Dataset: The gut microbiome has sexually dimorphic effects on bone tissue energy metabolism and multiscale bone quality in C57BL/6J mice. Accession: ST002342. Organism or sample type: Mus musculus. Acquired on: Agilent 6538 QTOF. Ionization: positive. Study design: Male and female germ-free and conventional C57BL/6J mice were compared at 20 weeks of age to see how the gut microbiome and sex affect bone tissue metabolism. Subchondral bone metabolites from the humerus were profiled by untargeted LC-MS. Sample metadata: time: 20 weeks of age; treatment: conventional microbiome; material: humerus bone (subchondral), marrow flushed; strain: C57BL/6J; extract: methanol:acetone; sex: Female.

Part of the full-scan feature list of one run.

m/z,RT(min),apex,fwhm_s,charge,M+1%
124.202,8.88,1.4e3,23,-,-
108.957,8.92,5.0e3,83,-,-
141.957,8.92,4.3e3,37,-,-
413.261,8.92,1.8e3,25,-,-
141.953,8.95,5.0e3,16,-,-
113.935,8.95,2.8e3,26,-,-
571.976,8.95,2.6e3,5,-,-
220.875,8.95,2.0e3,18,-,-
123.027,8.95,1.2e3,22,-,-
124.307,8.95,1.2e3,15,-,-
114.955,8.99,5.4e3,188,-,-
217.103,8.99,4.6e3,251,-,-
152.901,8.99,3.4e3,64,-,-
230.092,8.99,2.2e3,59,-,-
246.857,8.99,1.8e3,18,-,-
124.183,8.99,1.4e3,18,-,-
134.891,9.01,3.2e3,172,-,-
102.937,9.01,2.5e3,31,-,-
100.939,9.01,1.8e3,11,-,-
815.688,9.01,1.5e3,23,-,-
114.088,9.01,1.3e3,12,-,-
214.136,9.04,2.8e3,125,-,-
130.155,9.04,1.5e3,12,-,-
221.874,9.04,1.5e3,29,-,-
232.886,9.04,1.2e3,12,-,-
174.143,9.06,3.1e3,153,-,-
152.055,9.06,1.7e3,16,-,-
226.158,9.06,1.6e3,20,-,-
734.557,9.06,1.2e3,7,-,-
186.100,9.08,3.0e3,20,-,-
126.089,9.08,1.3e3,10,-,-
122.141,9.08,1.2e3,19,-,-
141.953,9.13,4.4e3,37,-,-
139.121,9.13,2.8e3,34,-,-
131.959,9.13,1.4e3,23,-,-
127.028,9.15,2.0e3,34,-,-
158.959,9.15,1.4e3,11,-,-
324.886,9.15,1.0e3,10,-,-
193.923,9.17,2.0e3,8,-,-
113.939,9.20,2.4e3,15,-,-
